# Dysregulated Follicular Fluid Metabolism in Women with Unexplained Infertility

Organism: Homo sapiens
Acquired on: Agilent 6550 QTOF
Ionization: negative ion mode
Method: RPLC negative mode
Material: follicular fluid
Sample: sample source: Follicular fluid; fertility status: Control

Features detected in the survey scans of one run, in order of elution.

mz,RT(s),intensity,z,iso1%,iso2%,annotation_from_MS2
229.9921,312,7.9e4,1,9,5,
382.0614,312,5.5e4,1,19,6,
440.0187,312,6.8e3,1,32,44,
209.9851,312,4.3e3,-,-,-,
505.2286,327,3.3e3,1,26,-,
421.1341,330,7.5e3,-,-,-,
374.2146,332,2.3e4,1,20,35,
349.1045,345,3.1e3,1,29,-,
293.1694,347,4.0e3,1,24,-,
347.2154,348,8.0e3,-,-,-,
153.8647,352,4.3e3,-,-,-,
134.8899,354,5.1e3,1,15,-,
410.2157,359,2.5e5,1,21,29,
374.2381,359,5.1e4,1,23,3,
420.2426,359,1.3e4,1,23,-,
785.4621,359,4.3e3,1,50,39,
413.2050,360,1.7e4,-,-,-,
742.3988,360,3.2e3,1,52,-,
367.1524,366,8.4e4,1,20,-,
425.1095,366,4.8e3,1,31,-,
414.2002,367,3.0e3,-,-,-,
487.2977,369,1.6e4,1,29,33,
350.0347,374,6.9e3,1,18,9,
345.2004,376,1.1e4,1,25,-,
365.1794,376,3.4e3,-,-,-,
533.2175,379,1.4e5,1,22,5,
569.1927,379,3.7e4,1,26,34,
591.1743,379,1.5e4,1,28,40,
430.1483,379,3.6e3,-,-,-,
497.2601,383,3.8e3,1,38,48,
369.1668,387,5.0e4,1,20,7,
390.2327,387,4.5e3,1,27,-,
465.2396,389,3.2e3,-,-,-,
427.1223,391,3.1e3,-,-,-,
164.8324,396,1.6e4,-,-,-,
600.3812,396,6.5e3,1,38,31,
415.2067,398,4.6e3,1,28,-,
160.8385,400,4.9e4,-,-,-,
162.8355,400,4.7e4,-,-,-,
421.1475,400,1.2e4,1,22,35,
539.1820,400,3.9e3,1,28,-,
503.2045,400,3.6e3,-,-,-,
437.1279,400,3.4e3,1,28,42,
148.8600,400,3.4e3,-,-,-,
158.8430,403,3.3e3,-,-,-,
128.8887,405,4.2e3,-,-,-,
427.2083,409,3.2e3,-,-,-,
509.2667,412,7.8e3,1,32,-,
511.2826,418,1.3e4,1,29,-,
150.8834,418,3.2e3,-,-,-,
447.1265,421,1.4e4,1,18,6,
311.2150,421,2.9e3,-,-,-,
583.2450,424,4.8e3,1,38,-,
487.2909,430,8.1e3,1,26,9,
643.2337,433,2.5e4,1,33,37,
495.2858,437,6.7e3,-,-,-,
397.1968,444,3.1e4,1,23,-,
485.2853,444,2.9e4,-,-,-,
486.2819,444,8.3e3,-,-,-,
631.2313,447,3.1e3,-,-,-,
483.2807,450,7.3e4,1,31,-,
741.2642,450,9.6e3,1,42,40,
546.2868,450,6.7e3,1,26,33,
496.2920,450,4.4e3,-,-,-,
395.1831,451,5.8e4,1,23,-,
448.2999,451,4.9e4,1,28,-,
705.2879,451,2.0e4,1,32,8,
337.2307,451,4.8e3,1,26,-,
506.2568,451,4.7e3,1,32,37,
399.2115,453,1.5e4,1,26,10,
624.3286,453,6.2e3,1,38,12,
763.2463,453,3.1e3,1,36,42,
498.2803,458,4.6e3,-,-,-,
481.2653,465,1.1e4,1,32,-,
130.8857,465,4.6e3,1,14,-,
443.2720,473,6.8e3,1,32,-,
447.3006,473,4.7e3,-,-,-,
449.2471,479,1.1e4,-,-,-,
427.2496,479,6.9e3,1,29,42,
391.2748,481,3.4e3,-,-,-,
293.2055,484,1.1e4,1,21,-,
284.2169,484,7.9e3,-,-,-,
560.2198,487,5.7e3,1,31,72,
429.2928,487,3.1e3,-,-,-,
269.2055,487,2.9e3,-,-,-,
502.2645,490,1.3e5,1,21,29,
452.2717,490,9.2e4,1,21,3,
450.2518,490,5.3e3,-,-,-,
333.1105,490,4.5e3,-,-,-,
227.1963,490,3.2e3,-,-,-,
265.1425,492,4.0e4,1,13,5,
512.2889,492,8.0e3,1,30,-,
586.2353,498,5.4e3,1,34,-,
546.2875,498,5.1e3,1,29,-,
478.2868,502,8.9e4,1,23,-,
297.1470,502,1.5e4,1,19,-,
552.2779,502,1.3e4,-,-,-,
538.3052,502,1.0e4,1,23,-,
576.2727,502,6.6e3,1,30,-,
469.2850,502,4.9e3,-,-,-,
253.2116,502,4.2e3,-,-,-,
468.2835,502,4.0e3,-,-,-,
331.2152,502,2.9e3,-,-,-,
431.3096,506,4.8e4,1,31,6,
516.2786,506,3.4e4,1,26,30,
466.2859,506,2.5e4,-,-,-,
467.2858,506,1.7e4,-,-,-,
309.1678,506,6.8e3,1,19,-,
476.2718,511,9.5e4,1,24,-,
612.2522,511,1.4e4,1,29,66,
397.2679,511,7.6e3,-,-,-,
295.2218,511,6.8e3,1,18,-,
636.2493,511,5.5e3,1,30,64,
465.2737,511,4.8e3,-,-,-,
353.1913,511,3.3e3,-,-,-,
554.2960,514,8.3e5,1,27,34,
504.3039,514,4.8e5,1,25,-,
500.2718,514,7.8e4,1,28,-,
529.3022,514,4.4e4,-,-,-,
279.2278,514,2.3e4,1,20,-,
995.5995,514,1.5e4,1,51,23,
439.2417,514,4.4e3,1,36,-,
578.2962,518,3.2e5,1,27,34,
564.3245,518,9.6e4,1,26,-,
588.3178,518,3.7e4,1,32,-,
524.2712,518,2.9e4,1,29,-,
971.6006,518,1.1e4,1,55,-,
602.2944,522,2.7e4,1,36,36,
552.3003,522,1.3e4,-,-,-,
947.6004,526,8.1e3,1,54,17,
357.2143,526,3.5e3,-,-,-,
271.2230,529,4.8e4,1,15,-,
595.2819,529,2.9e4,1,27,-,LPI 18:2; C27H49O12P [M-H]-
297.2385,529,2.4e4,1,19,-,
311.1635,529,1.7e4,1,20,7,
345.2371,529,3.9e3,-,-,-,
319.2220,529,3.4e3,-,-,-,
619.2829,534,8.3e4,1,26,-,
540.3257,538,4.0e5,1,24,-,
321.2166,538,1.2e5,1,15,-,
255.2286,538,5.5e4,1,17,2,
526.2870,538,9.0e3,1,35,-,
973.6144,538,5.9e3,1,52,-,
816.5432,538,4.6e3,1,44,-,
530.2968,541,2.1e6,1,24,32,
480.3046,541,1.5e6,1,24,4,
347.2545,541,1.1e5,1,21,-,
323.2536,541,4.0e4,1,21,-,
436.2768,541,1.4e4,-,-,-,
383.2299,541,1.3e4,1,25,33,
365.2631,541,1.2e4,1,24,-,
590.3375,541,8.8e3,1,34,-,
483.3038,545,7.1e3,-,-,-,
497.2875,545,5.0e3,1,41,-,
566.3396,551,4.8e4,1,28,-,
604.3061,551,1.4e4,1,32,-,
621.2932,551,1.0e4,1,29,-,
303.2276,551,1.0e4,1,20,-,
371.2544,551,3.0e3,-,-,-,
820.5075,551,2.9e3,1,56,-,
556.3116,554,4.0e5,1,25,-,
506.3200,554,2.2e5,1,25,-,
293.1738,554,9.4e3,1,19,-,
421.2200,554,7.2e3,1,27,-,
462.2955,554,4.8e3,-,-,-,
505.3459,554,4.1e3,-,-,-,
415.3113,554,4.1e3,-,-,-,
598.2880,554,3.7e3,-,-,-,
325.1791,559,4.0e4,1,18,-,
391.2789,559,3.1e4,1,27,-,
516.3116,559,2.9e4,1,27,34,
464.3114,559,2.3e4,-,-,-,
514.3005,559,2.1e4,1,30,-,
588.2541,559,1.5e4,1,28,73,
597.2970,559,1.1e4,-,-,-,
975.6318,559,9.1e3,1,55,-,
327.2253,559,8.8e3,1,25,-,
409.2900,559,7.1e3,-,-,-,
433.2303,559,7.0e3,1,28,-,
457.2298,559,6.1e3,-,-,-,
479.3311,559,5.7e3,-,-,-,
435.3044,559,5.7e3,-,-,-,
551.3819,559,3.9e3,-,-,-,
526.3408,559,3.9e3,-,-,-,
534.9437,559,3.7e3,-,-,-,
335.2286,559,3.3e3,-,-,-,
363.2066,559,3.2e3,-,-,-,
544.3125,562,4.4e4,1,28,27,
299.2539,562,2.6e4,1,21,-,
494.3185,562,2.5e4,1,28,-,
466.3248,562,2.3e4,-,-,-,
542.3290,562,2.3e4,1,26,-,
325.2689,562,1.5e4,1,19,-,
606.3204,562,1.3e4,1,32,36,
461.3195,562,6.1e3,-,-,-,
614.2676,562,5.5e3,1,31,-,
435.2982,562,5.4e3,-,-,-,
373.2690,562,4.2e3,-,-,-,
361.2400,562,3.7e3,-,-,-,
409.2341,562,3.4e3,-,-,-,
281.2435,567,2.7e4,1,23,-,
492.3392,567,1.2e4,1,42,-,
393.2931,567,7.8e3,1,29,-,
457.3442,567,5.1e3,-,-,-,
441.3482,567,4.4e3,-,-,-,
411.2921,567,4.0e3,-,-,-,
491.2813,567,3.3e3,-,-,-,
538.2600,567,3.3e3,-,-,-,
455.3291,567,3.1e3,-,-,-,
354.2939,567,2.9e3,-,-,-,
437.3203,571,1.4e4,1,30,-,
483.3574,571,1.3e4,-,-,-,
375.2832,571,6.6e3,-,-,-,
329.2425,571,5.1e3,-,-,-,
463.3361,576,2.7e4,-,-,-,
449.3186,576,4.9e3,-,-,-,
439.2210,576,3.0e3,-,-,-,
331.2581,580,1.1e4,1,18,-,
451.3344,580,7.2e3,1,31,-,
367.2334,580,3.6e3,-,-,-,
558.3273,585,1.9e6,1,27,32,
508.3356,585,9.6e5,1,27,4,
568.3563,585,2.4e5,1,26,5,
283.2592,585,4.2e4,1,19,-,
616.2840,585,2.7e4,1,27,67,
339.1943,585,2.4e4,1,20,8,
489.3505,585,1.9e4,1,34,-,
419.3094,585,8.1e3,-,-,-,
440.3397,585,4.8e3,-,-,-,
626.3110,585,3.5e3,-,-,-,
402.2937,585,2.9e3,-,-,-,
584.3380,589,8.3e3,1,48,-,
453.3486,589,6.8e3,1,33,-,
599.3117,589,6.6e3,1,33,-,
485.3711,589,6.4e3,1,31,-,
391.2202,589,6.0e3,-,-,-,
534.3541,589,4.6e3,-,-,-,
465.3497,594,3.7e4,-,-,-,
421.3266,594,1.3e4,1,25,-,
475.3444,594,8.4e3,-,-,-,
393.2509,594,7.9e3,-,-,-,
531.3656,594,3.0e3,-,-,-,
467.3670,598,6.3e4,1,28,-,
197.8045,598,4.5e4,-,-,-,
653.2940,598,3.8e4,1,37,8,
195.8076,598,3.7e4,-,-,-,
199.8014,598,2.0e4,-,-,-,
357.2737,598,1.7e4,1,25,-,
544.3412,598,1.4e4,-,-,-,
423.3402,598,8.8e3,-,-,-,
533.3754,598,8.4e3,-,-,-,
201.7981,598,4.2e3,-,-,-,
703.2854,598,3.6e3,-,-,-,
503.3375,598,3.4e3,-,-,-,
395.2532,598,3.2e3,-,-,-,
671.2617,602,2.8e5,1,31,34,
539.4251,602,1.5e5,1,30,7,
445.3267,602,9.9e4,1,25,-,
537.4093,602,8.0e4,1,31,-,
447.3421,602,6.2e4,1,26,-,
491.3669,602,4.1e4,-,-,-,
441.3869,602,3.3e4,1,27,-,
425.3571,602,1.9e4,1,27,19,
162.8360,602,1.9e4,-,-,-,
160.8390,602,1.9e4,-,-,-,
511.3893,602,1.6e4,-,-,-,
535.3895,602,1.3e4,-,-,-,
492.3593,602,1.3e4,-,-,-,
435.3395,602,1.3e4,1,28,-,
479.3611,602,9.9e3,1,34,-,
513.4032,602,8.3e3,-,-,-,
681.2867,602,8.1e3,-,-,-,
572.3427,602,6.9e3,-,-,-,
164.8331,602,6.0e3,-,-,-,
457.3333,602,4.2e3,-,-,-,
481.3805,602,3.3e3,-,-,-,
493.3819,605,4.4e4,-,-,-,
449.3557,605,4.2e4,1,27,-,
517.3826,605,4.2e4,1,33,-,
397.3597,605,8.4e3,-,-,-,
586.3545,605,8.2e3,-,-,-,
563.4168,605,7.1e3,-,-,-,
437.3532,605,5.7e3,-,-,-,
515.3649,605,5.6e3,-,-,-,
471.3352,605,4.8e3,-,-,-,
359.2892,605,4.5e3,-,-,-,
611.4749,605,4.2e3,1,47,-,
588.3518,605,3.1e3,-,-,-,
495.3961,611,3.4e4,1,30,-,
519.3971,611,3.4e4,1,33,-,
473.3525,611,3.1e4,-,-,-,
475.3686,611,1.6e4,-,-,-,
411.3760,611,1.6e4,-,-,-,
565.4368,611,1.4e4,1,34,-,
451.3693,611,1.1e4,1,30,-,
607.4449,611,5.1e3,1,43,-,
587.4215,611,3.0e3,-,-,-,
521.4134,614,6.4e4,1,29,16,
591.4529,614,4.9e4,1,35,-,
473.2773,614,3.3e4,1,30,-,
567.4538,614,2.9e4,1,39,-,
545.4120,614,1.9e4,-,-,-,
589.4353,614,1.1e4,1,36,-,
609.4596,614,6.4e3,-,-,-,
598.3899,614,3.7e3,-,-,-,
419.2516,614,3.5e3,-,-,-,
593.4715,618,1.8e5,1,33,-,
501.3860,618,1.5e4,1,35,-,
503.4016,618,1.4e4,1,34,-,
547.4260,618,1.1e4,1,40,-,
615.4492,618,8.0e3,1,45,-,
605.4706,618,3.0e3,-,-,-,
595.4868,624,2.3e5,1,35,7,
617.4645,624,1.1e4,-,-,-,
605.3985,624,9.9e3,1,40,-,
573.4444,629,3.8e4,1,37,-,
575.4601,634,6.7e4,1,36,-,
549.4442,634,3.5e4,1,32,-,
896.5751,634,1.2e4,1,46,39,
529.4168,634,9.7e3,1,44,-,
505.4150,634,4.0e3,-,-,-,
577.4748,638,6.4e4,1,33,22,
551.4599,638,6.3e4,1,30,9,
569.4665,638,2.1e4,1,37,-,
531.4327,638,1.2e4,1,42,-,
734.5236,638,9.3e3,-,-,-,
707.4802,638,9.0e3,1,39,-,
626.4199,638,3.2e3,1,49,-,
735.5144,643,2.0e5,1,39,-,
557.4505,643,1.9e5,1,34,-,
709.4971,643,8.7e4,1,35,35,
685.5195,643,2.9e4,1,42,-,
659.5034,643,1.8e4,1,36,-,
533.4464,643,7.3e3,1,41,-,
645.4756,643,6.6e3,1,40,-,
635.5129,643,6.3e3,-,-,-,
540.3221,643,3.0e3,-,-,-,
559.4648,648,1.1e5,1,33,-,
571.4889,648,5.8e4,-,-,-,
611.5153,648,2.9e4,1,36,-,
561.4786,648,2.7e4,1,29,-,
647.4904,648,1.8e4,1,42,39,
465.2965,648,1.7e4,1,30,-,
637.5274,648,7.2e3,-,-,-,
535.4637,648,6.0e3,-,-,-,
761.5236,648,4.9e3,-,-,-,
737.5277,652,4.3e5,-,-,-,
739.5275,652,1.6e5,1,36,9,
687.5359,652,6.1e4,1,37,9,
723.5124,652,3.1e4,1,50,30,
762.5008,652,1.9e4,-,-,-,
714.4991,652,1.2e4,1,41,-,
599.5203,657,5.5e4,1,41,35,
769.5095,657,4.7e4,1,48,57,
749.5267,657,3.9e4,-,-,-,
722.5061,657,2.5e4,-,-,-,
763.5326,657,2.0e4,-,-,-,
764.5159,657,1.7e4,-,-,-,
509.3245,657,6.2e3,-,-,-,
563.4927,657,5.1e3,-,-,-,
814.5061,657,4.7e3,-,-,-,
698.4992,657,3.5e3,1,66,-,
713.5463,657,3.0e3,-,-,-,
745.5108,661,1.1e5,1,55,-,
857.5100,661,4.0e4,1,43,-,
833.5099,661,3.4e4,1,45,-,
721.5071,661,2.6e4,-,-,-,
790.5229,661,1.4e4,-,-,-,
716.5108,661,4.9e3,-,-,-,
651.4653,661,4.0e3,-,-,-,
717.5049,661,2.9e3,-,-,-,
816.5243,665,1.8e5,1,45,69,
766.5301,665,5.3e4,1,43,26,
742.5304,665,3.6e4,1,44,25,
840.5226,665,3.6e4,1,47,-,
750.5329,665,3.2e4,-,-,-,
844.6328,665,1.7e4,1,49,-,
859.5217,665,1.6e4,1,42,-,
729.5138,665,1.4e4,1,49,65,
774.5314,665,1.0e4,-,-,-,
627.5485,665,9.9e3,-,-,-,
883.5224,665,9.7e3,1,54,-,
629.4808,665,8.9e3,1,41,34,
653.4796,665,8.1e3,1,54,-,
753.5182,665,7.3e3,-,-,-,
752.5395,665,6.7e3,-,-,-,
629.5485,665,5.0e3,1,48,-,
681.5643,665,4.1e3,-,-,-,
755.5190,665,3.9e3,1,67,-,
677.4801,665,3.9e3,-,-,-,
727.5191,665,3.1e3,-,-,-,
700.5162,665,3.1e3,-,-,-,
654.5519,665,2.9e3,-,-,-,
792.5252,669,2.6e5,1,42,50,
802.5488,669,6.2e4,1,43,-,
826.5506,669,3.7e4,1,47,-,
842.5318,669,3.6e4,1,45,-,
682.5802,669,2.5e4,1,41,-,
835.5253,669,2.0e4,1,49,-,
655.4927,669,8.1e3,-,-,-,
